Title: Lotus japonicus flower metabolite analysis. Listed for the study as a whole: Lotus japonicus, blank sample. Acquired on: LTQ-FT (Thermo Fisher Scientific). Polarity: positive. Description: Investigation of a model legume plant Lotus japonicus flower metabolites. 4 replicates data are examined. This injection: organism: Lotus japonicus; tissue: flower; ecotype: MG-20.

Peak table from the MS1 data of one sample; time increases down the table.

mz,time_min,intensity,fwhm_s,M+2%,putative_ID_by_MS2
546.178,18.45,2.7e4,9,-,
441.208,18.47,2.1e4,6,-,
342.176,18.59,2.9e4,6,-,
277.138,18.86,4.4e5,5,-,
277.136,18.86,8.3e4,4,-,
408.639,18.86,2.4e4,25,-,
797.799,18.89,6.1e4,9,-,
924.901,18.89,4.3e4,16,-,
675.731,18.89,2.8e4,18,-,
536.245,18.92,1.4e6,17,-,
277.139,18.92,8.0e5,5,-,
1054.956,18.92,8.3e4,12,-,
1055.458,18.92,5.0e4,12,-,
1313.564,18.92,4.4e4,8,-,
667.745,18.94,8.0e4,21,-,
795.351,18.94,2.5e4,5,-,
538.192,18.95,1.9e5,22,-,
546.178,18.95,3.6e4,19,-,
538.180,18.95,2.4e4,20,-,
278.142,18.97,1.3e5,14,-,
519.218,19.00,1.1e6,13,3,
260.112,19.00,1.5e5,9,-,
1314.065,19.00,3.6e4,15,-,
278.140,19.00,2.8e4,12,-,
520.229,19.00,2.6e4,10,-,
422.165,19.01,7.2e4,10,-,
1184.010,19.01,5.5e4,15,-,
537.237,19.01,3.8e4,18,-,
925.403,19.01,3.6e4,13,-,
260.110,19.01,3.2e4,9,-,
1185.512,19.01,2.6e4,11,-,
282.094,19.03,7.2e4,18,-,
1054.455,19.04,9.2e4,15,-,
305.170,19.04,5.6e4,14,-,
520.211,19.04,2.8e4,13,-,
668.747,19.07,3.6e4,13,-,
1314.566,19.09,3.2e4,15,-,
541.200,19.10,1.9e5,25,-,
797.297,19.10,8.7e4,20,-,
1185.013,19.10,4.6e4,15,-,
538.250,19.10,4.0e4,16,-,
925.405,19.10,3.0e4,5,-,
541.189,19.13,2.1e4,17,-,
668.246,19.15,5.4e4,10,-,
798.300,19.15,2.2e4,8,-,
277.139,19.40,8.6e4,12,-,
260.112,19.54,2.8e4,17,-,
441.208,19.67,2.1e4,8,-,
277.139,19.79,4.8e4,19,-,
441.208,20.28,2.9e4,8,-,
746.235,20.43,2.5e4,11,8,
595.144,20.54,3.8e4,10,6,
439.192,20.59,2.2e4,9,-,
360.238,21.00,4.3e4,12,-,
284.206,21.20,4.0e4,42,-,
607.202,21.57,3.5e4,5,-,
673.285,21.64,1.4e5,22,-,
934.907,21.64,2.6e4,20,-,
279.155,21.67,8.3e5,6,-,
542.223,21.67,1.3e5,21,-,
803.845,21.67,8.8e4,22,-,
284.110,21.67,8.1e4,10,-,
550.711,21.67,3.0e4,21,-,
672.765,21.67,2.6e4,22,-,
680.770,21.68,6.2e4,21,-,
411.663,21.70,3.9e4,19,-,
1324.646,21.71,2.8e4,7,-,
541.268,21.71,2.6e4,15,-,
523.250,21.73,2.3e6,10,3,
540.276,21.73,9.6e5,16,3,
279.155,21.73,9.4e5,4,-,
672.784,21.73,2.5e5,22,-,
279.152,21.73,1.9e5,4,-,
1193.080,21.73,3.7e4,11,-,
325.113,21.73,2.9e4,10,-,
424.174,21.73,2.9e4,9,-,
1063.520,21.73,2.9e4,16,-,
303.155,21.73,2.2e4,15,-,
424.181,21.76,2.0e5,7,-,
540.264,21.76,1.1e5,14,-,
542.725,21.76,7.2e4,16,-,
934.406,21.76,6.0e4,21,-,
523.270,21.76,2.2e4,11,-,
545.232,21.77,1.7e5,24,-,
1063.020,21.77,4.6e4,16,-,
1323.643,21.77,3.3e4,11,-,
545.219,21.77,2.3e4,19,-,
550.209,21.79,6.8e4,15,-,
307.185,21.79,4.4e4,10,-,
803.344,21.80,1.4e5,22,-,
284.110,21.80,9.1e4,11,-,
307.186,21.80,5.2e4,10,-,
284.107,21.80,2.2e4,15,-,
933.904,21.86,5.6e4,22,-,
1062.518,21.86,4.5e4,18,-,
546.235,21.88,4.1e4,22,-,
380.191,21.91,5.1e4,6,-,
385.147,21.91,3.1e4,7,-,
607.202,21.97,3.5e4,9,-,
409.181,22.04,3.0e4,7,-,
441.208,22.08,6.0e4,11,-,
411.197,22.69,1.6e5,9,-,
416.153,22.69,3.9e4,10,-,
804.360,22.69,3.6e4,6,-,
411.190,22.69,2.4e4,10,-,
809.316,22.69,2.1e4,6,-,
474.173,22.93,4.3e4,8,-,
441.208,22.95,4.5e4,10,-,
789.208,23.00,7.9e4,9,11,
382.207,23.03,3.6e4,9,-,
899.202,23.12,2.1e4,12,-,
789.208,23.26,1.6e5,9,10,
811.190,23.26,2.7e4,9,13,
300.201,23.55,5.8e4,8,-,
819.218,23.57,2.9e4,8,17,
328.233,23.63,6.9e4,20,-,
300.201,23.63,6.5e4,12,-,
522.182,23.63,4.6e4,8,-,
283.175,23.63,3.3e4,19,-,
205.097,23.82,4.8e4,4,-,
1023.307,23.86,2.5e4,7,-,
409.187,23.88,1.7e5,9,-,
205.097,23.88,7.7e4,8,-,
409.180,23.89,2.5e4,8,-,
773.213,24.14,8.5e4,8,13,
795.195,24.46,4.7e4,8,11,
773.213,24.47,2.9e5,8,9,
595.166,24.68,5.4e4,62,-,
613.176,24.69,4.2e4,55,-,
883.207,24.76,2.1e4,12,13,
803.223,24.91,3.5e4,9,11,
798.165,25.07,3.2e4,8,-,
803.224,25.23,2.2e4,8,10,
579.150,25.35,4.7e4,9,-,
718.292,25.40,3.8e4,7,7,
363.140,25.66,5.4e4,12,-,
344.228,25.74,1.3e5,15,-,
344.223,25.74,2.4e4,8,-,
372.259,25.77,7.7e4,15,-,
327.201,25.77,4.5e4,14,-,
349.183,25.77,2.2e4,13,-,
627.155,26.12,5.5e4,8,5,
363.140,26.47,1.8e5,11,-,
786.166,26.47,4.4e4,8,-,
368.095,26.47,3.6e4,9,-,
363.135,26.47,3.0e4,11,-,
721.266,26.47,2.4e4,6,-,
708.246,26.49,1.2e5,8,6,
346.113,26.49,3.1e4,10,-,
713.201,26.52,4.5e4,8,-,
627.155,26.62,9.9e4,8,6,
434.202,26.62,3.1e4,8,-,
381.132,26.70,2.1e4,11,-,
789.208,26.75,7.5e4,9,12,
264.144,26.80,7.5e4,5,-,
613.176,26.80,4.0e4,55,-,
549.263,26.81,5.3e4,9,-,
281.170,26.81,2.4e4,11,15,
527.281,26.81,2.3e4,8,-,
595.166,26.85,6.6e4,70,-,C27H31O15+
611.233,26.85,3.1e4,10,-,
786.166,26.85,2.8e4,9,-,
264.144,26.86,7.6e4,8,-,
597.181,27.02,2.8e4,9,-,
800.181,27.04,4.0e4,8,-,
406.207,27.19,2.1e4,10,-,
264.144,27.26,3.2e4,11,-,
476.176,27.26,2.1e4,10,-,
657.166,27.31,2.2e4,8,-,
800.181,27.37,2.3e4,8,-,
398.202,27.37,2.2e4,8,-,
388.254,27.59,1.4e5,11,-,
371.227,27.59,3.1e4,11,-,
416.285,27.61,4.3e4,11,-,
406.207,27.61,3.6e4,11,-,
611.161,27.64,5.7e4,9,-,
759.144,27.70,3.4e4,11,-,
384.223,27.74,2.7e4,9,-,
999.206,27.75,3.3e4,9,-,
1035.258,27.83,3.2e4,6,-,
795.195,27.90,1.1e5,23,-,
792.186,27.90,3.2e4,18,-,
796.198,27.96,4.4e4,21,-,
1178.793,28.02,4.5e4,8,-,
857.165,28.02,2.6e4,21,-,
772.710,28.04,2.4e4,10,-,
773.213,28.05,1.7e6,19,8,
774.231,28.05,3.5e4,12,-,
1178.291,28.07,3.1e4,17,30,
792.688,28.07,3.1e4,16,-,
406.207,28.30,2.5e4,9,-,
404.228,28.33,5.0e4,9,-,
751.349,28.38,3.4e4,7,-,
365.150,28.40,5.5e4,5,-,
365.155,28.46,5.4e5,11,1,
712.277,28.46,2.9e5,9,8,
717.232,28.46,1.4e5,9,7,
365.150,28.46,7.3e4,8,11,
370.111,28.46,7.3e4,12,-,
733.197,28.46,3.9e4,12,-,
348.129,28.46,3.7e4,10,-,
1080.319,28.46,3.6e4,8,26,
714.224,28.46,3.2e4,7,-,
393.187,28.46,2.9e4,8,-,
540.663,28.46,2.1e4,8,-,
749.169,28.46,2.1e4,10,-,
1059.398,28.46,2.1e4,5,-,
365.161,28.51,2.5e4,4,-,
611.161,28.55,2.1e5,8,4,
980.263,28.55,2.5e4,7,-,
902.255,28.59,2.2e4,10,-,
633.142,28.60,2.6e4,8,-,
406.207,28.72,2.4e4,9,-,
845.234,28.87,1.1e5,10,10,
867.216,28.89,2.3e4,10,13,
611.160,28.90,2.1e4,9,-,
556.239,29.04,8.1e4,9,-,
641.171,29.04,2.7e4,7,-,
365.155,29.06,2.7e4,10,-,
432.280,29.15,8.7e4,10,-,
841.171,29.17,2.6e4,17,-,
460.311,29.19,2.1e4,9,-,
1216.430,29.25,5.5e4,8,-,
779.200,29.26,1.2e5,27,11,
460.218,29.26,1.0e5,10,-,
776.192,29.37,4.5e4,22,-,
765.731,29.37,3.0e4,13,-,
802.276,29.39,2.2e4,12,-,
757.218,29.42,2.6e6,20,9,
1155.301,29.42,3.3e4,13,-,
595.166,29.42,2.2e4,14,-,
433.113,29.43,3.0e4,21,-,
765.229,29.45,4.2e4,13,-,
1154.298,29.47,5.1e4,15,-,
1126.382,29.48,2.6e4,6,-,
370.171,29.48,2.4e4,14,-,
1130.356,29.54,3.0e4,7,-,
1135.311,29.56,2.2e4,7,-,
374.144,29.59,5.5e4,9,-,
735.211,29.59,3.0e4,7,-,
743.203,29.69,8.9e4,10,8,
908.242,29.69,2.5e4,9,17,
556.239,29.71,3.5e4,13,-,
886.261,29.71,3.3e4,8,-,
627.155,29.81,3.0e4,8,-,
370.171,29.91,2.3e4,11,-,
886.260,29.98,8.2e4,9,13,
903.287,29.98,7.2e4,8,14,
908.242,29.98,5.4e4,9,13,
829.239,30.15,8.1e4,16,11,
870.301,30.25,2.2e4,6,-,
503.080,30.28,4.7e4,8,-,
980.661,30.31,2.4e4,7,-,
961.186,30.33,7.4e5,20,-,
963.192,30.33,1.1e5,20,6,
962.155,30.33,4.6e4,20,-,
1458.308,30.33,2.8e4,8,45,
1220.208,30.33,2.6e4,8,-,
319.045,30.33,2.3e4,7,-,
1443.287,30.34,3.2e4,17,-,
482.092,30.36,4.1e4,18,-,
319.045,30.39,3.3e4,14,-,
481.098,30.44,1.3e6,18,2,
1441.282,30.47,1.0e5,17,-,
740.116,30.48,2.7e4,10,-,
962.190,30.50,3.3e5,20,-,
961.152,30.50,9.2e4,20,-,
961.213,30.50,3.2e4,20,-,
1220.207,30.51,2.5e4,7,-,
983.169,30.55,1.5e5,12,14,
980.160,30.55,2.8e4,11,-,
740.618,30.55,2.1e4,8,-,
503.080,30.56,4.5e4,20,-,
476.306,30.58,3.7e4,7,-,
931.212,30.61,2.1e4,11,-,
843.255,30.74,3.3e4,13,-,
1220.709,30.82,2.9e4,17,-,
481.098,30.85,1.1e6,18,2,
1443.288,30.86,4.7e4,16,12,
964.195,30.86,2.1e4,18,-,
961.186,30.96,4.8e5,18,17,
1441.281,30.96,1.4e5,16,-,
961.152,30.96,6.2e4,18,14,
740.116,30.97,3.8e4,9,-,
1458.308,30.97,2.6e4,6,-,
319.045,30.97,2.4e4,18,-,
1220.208,30.97,2.2e4,17,-,
983.169,30.99,1.4e5,10,18,
980.160,30.99,3.9e4,8,-,
503.080,31.03,4.2e4,17,-,
1075.255,31.08,3.3e4,8,22,
595.166,31.12,3.6e4,8,-,
843.255,31.41,5.0e4,9,11,
480.168,31.43,6.4e4,10,4,
727.208,31.45,1.9e5,15,7,
749.190,31.45,2.7e4,16,-,
657.166,31.56,1.0e5,15,-,
658.169,31.61,3.0e4,15,-,
633.143,31.68,5.8e4,12,7,
611.161,31.70,5.1e5,9,5,
1221.315,31.70,1.3e5,8,25,
1243.297,31.70,4.9e4,8,22,
1238.341,31.70,2.9e4,8,25,
422.202,31.78,3.2e4,10,-,
843.255,31.84,5.5e4,9,11,
520.333,31.84,2.6e4,10,-,
1238.341,32.02,5.0e4,9,26,
611.161,32.04,9.4e5,10,5,
1221.315,32.04,3.6e5,9,24,
1243.296,32.04,9.4e4,10,28,
633.143,32.04,6.0e4,14,-,
935.210,32.06,2.2e4,8,-,
727.208,32.11,6.4e4,9,-,
1090.322,32.11,2.1e4,7,-,
480.169,32.12,3.7e4,9,-,
1097.238,32.14,4.1e4,6,-,
1075.256,32.15,7.5e4,6,20,
1092.283,32.15,2.8e4,6,-,
951.179,32.21,2.1e5,9,16,
465.094,32.21,8.8e4,11,-,
946.223,32.23,4.1e5,9,15,
929.197,32.23,1.1e5,9,20,
716.124,32.23,3.1e4,9,-,
484.076,32.23,2.2e4,9,-,
948.170,32.23,2.1e4,9,-,
465.103,32.25,7.7e5,11,2,
487.085,32.25,5.8e4,16,-,
1410.323,32.26,5.1e4,9,24,
983.117,32.26,2.4e4,9,-,
466.097,32.26,2.3e4,10,-,
944.263,32.28,2.7e4,13,-,
799.229,32.33,3.7e4,8,-,
666.233,32.37,3.1e4,8,-,
901.166,32.44,3.4e4,9,-,
918.192,32.45,2.7e4,7,-,
451.087,32.47,2.1e5,10,-,
451.079,32.47,2.8e4,10,-,
1094.262,32.49,7.2e4,9,25,
1099.217,32.49,4.5e4,8,22,
1077.236,32.52,6.2e4,9,18,
650.141,32.52,2.6e4,17,-,
628.143,32.53,3.5e4,15,-,
1075.256,32.53,2.4e4,7,-,
1270.331,32.55,1.8e5,10,24,
1275.287,32.57,7.6e4,12,26,
1253.304,32.58,1.6e5,12,25,
649.138,32.58,8.7e4,17,-,
1251.325,32.58,6.4e4,9,-,
711.108,32.58,2.2e4,14,-,
627.155,32.60,1.1e6,15,5,
642.203,32.60,5.1e4,9,-,
1088.309,32.63,2.9e4,9,-,
462.161,32.68,4.8e4,10,-,
445.134,32.68,3.0e4,10,-,
680.248,32.89,5.4e4,9,-,
655.187,33.01,3.6e4,8,-,
642.239,33.01,2.3e4,8,8,
465.103,33.21,6.3e5,11,1,
487.085,33.21,5.4e4,12,-,
716.124,33.23,2.3e4,8,-,
951.179,33.24,1.3e5,10,16,
946.224,33.24,1.3e5,9,14,
1410.323,33.24,2.3e4,8,58,
929.197,33.26,9.5e4,9,14,
1393.296,33.26,2.2e4,6,22,
1076.288,33.32,1.5e5,8,20,
1081.243,33.32,7.1e4,7,16,
1059.261,33.32,3.8e4,7,-,
697.161,33.32,3.1e4,8,-,
595.166,33.37,1.0e6,9,5,
617.148,33.37,5.9e4,12,-,
1206.352,33.39,2.4e5,8,26,
1189.325,33.39,1.2e5,8,17,
1211.307,33.39,7.9e4,9,30,
1252.356,33.40,3.3e4,8,28,
1175.310,33.45,1.0e5,8,28,
1192.336,33.45,7.2e4,9,19,
1197.291,33.46,3.8e4,8,23,
581.150,33.48,2.3e5,10,6,
1161.293,33.48,4.3e4,7,26,
1178.319,33.48,2.4e4,5,-,
641.171,33.61,4.6e5,10,6,
663.153,33.61,6.6e4,10,-,
1298.363,33.62,5.6e4,8,26,
1303.319,33.62,2.1e4,8,-,
481.098,33.91,3.6e4,13,-,
510.218,34.02,6.4e4,8,-,
617.148,34.07,7.0e4,21,-,
1075.256,34.09,2.9e4,7,-,
912.219,34.09,2.3e4,10,-,
1208.357,34.10,6.1e4,12,-,
1189.326,34.12,3.6e5,12,-,
1206.351,34.12,2.5e5,12,-,
1212.310,34.12,1.0e5,15,-,
1192.334,34.12,2.6e4,12,-,
595.166,34.15,1.6e6,13,4,
911.719,34.15,3.8e4,10,-,
1208.298,34.15,3.4e4,12,-,
433.113,34.15,2.1e4,13,-,
1207.355,34.17,1.5e5,13,-,
